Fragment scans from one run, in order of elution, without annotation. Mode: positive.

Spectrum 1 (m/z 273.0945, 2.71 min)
69.0364	3
70.0645	13
84.0467	4
84.0796	5
107.0528	2
130.0646	4
141.0592	3
150.9994	2
162.0717	4
180.9821	11
185.0894	13
185.1036	4
198.0854	3
209.0951	5
213.0893	8
227.1283	6
247.0494	4
273.0936	100

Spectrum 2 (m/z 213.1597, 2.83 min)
53.0416	5
55.0591	19
70.0669	22
115.0541	52
140.0482	15
143.0756	15
158.0863	24
167.0608	100
169.0699	25
169.0792	25
185.0964	70
195.0496	9

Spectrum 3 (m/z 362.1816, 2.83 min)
98.0637	8
120.0843	7
130.0670	11
144.1015	7
156.0590	7
200.1135	8
231.1493	7
233.0972	8
259.1506	8
274.1518	11
275.1378	46
295.0602	8
302.1566	12
303.1330	100
320.1515	7
344.1127	7
345.1701	9
362.1823	95

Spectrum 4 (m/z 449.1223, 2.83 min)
70.0696	19
121.9927	27
156.0313	21
175.0072	40
183.1152	30
221.0131	19
229.1555	62
239.0697	75
249.0568	98
267.0655	100
281.0359	37
377.1471	21
385.0980	22
385.1176	25
413.0979	21
413.1217	49
431.1061	55
449.1180	41

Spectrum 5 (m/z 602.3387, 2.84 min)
70.0665	10
86.0972	17
116.0741	7
130.0545	6
146.1123	6
148.0625	11
199.1788	71
203.0997	6
227.1737	68
229.1549	100
261.1313	5
261.1437	12
321.0807	5
374.1320	5
374.1568	10
374.2026	22
374.2257	81
584.2415	13

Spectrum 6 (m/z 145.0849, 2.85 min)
53.0421	29
55.0564	100
58.0441	6
62.9789	3
73.0658	43
85.0272	7
145.0844	16

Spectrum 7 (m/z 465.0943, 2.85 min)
148.0596	22
183.1105	27
184.0694	21
185.0594	9
229.1123	12
229.1634	55
237.0410	14
237.0761	17
237.1283	10
254.0874	10
283.0396	100
307.0482	12
352.0558	26
401.0822	56
447.0813	16
447.1111	10
447.1917	13
448.1293	13

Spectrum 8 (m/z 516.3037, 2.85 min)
70.0667	15
72.0825	2
143.1180	10
171.1121	13
229.1550	100
288.1837	4
288.1996	3

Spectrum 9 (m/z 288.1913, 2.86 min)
55.0569	12
72.0828	100
100.0765	2
118.0858	3
128.0711	6
129.0718	4
143.1178	64
144.1039	3
145.1024	3
171.1139	15
217.1552	5

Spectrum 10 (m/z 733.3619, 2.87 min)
176.0844	3
194.0855	2
221.1065	7
244.1237	7
249.0965	16
266.1207	6
313.0715	2
349.1571	2
349.1778	2
357.2171	2
359.1442	2
377.1542	57
379.1391	2
462.2500	12
490.2393	47
636.3158	2
716.3139	9
733.3660	100

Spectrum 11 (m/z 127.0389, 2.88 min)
50.0186	3
51.0254	4
53.0069	2
53.0411	16
55.0199	7
62.0142	1
63.0256	2
65.0398	1
67.0172	3
68.9987	7
69.9333	1
71.0139	4
81.0313	5
97.0272	2
109.0272	13
127.0375	100

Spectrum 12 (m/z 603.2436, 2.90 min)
212.1084	1
229.1461	2
229.1669	1
249.0822	1
331.1339	7
358.1499	1
359.1365	2
359.1452	1
377.1415	6
377.1587	3
395.1416	2
395.1648	3
460.1442	2
460.1866	14
488.1773	4
506.1819	15
519.2498	1
603.2372	100

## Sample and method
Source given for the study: vinegar
Instrument: Agilent 5977B,  TripleTOF5600
Material: commercial vinegar
Title: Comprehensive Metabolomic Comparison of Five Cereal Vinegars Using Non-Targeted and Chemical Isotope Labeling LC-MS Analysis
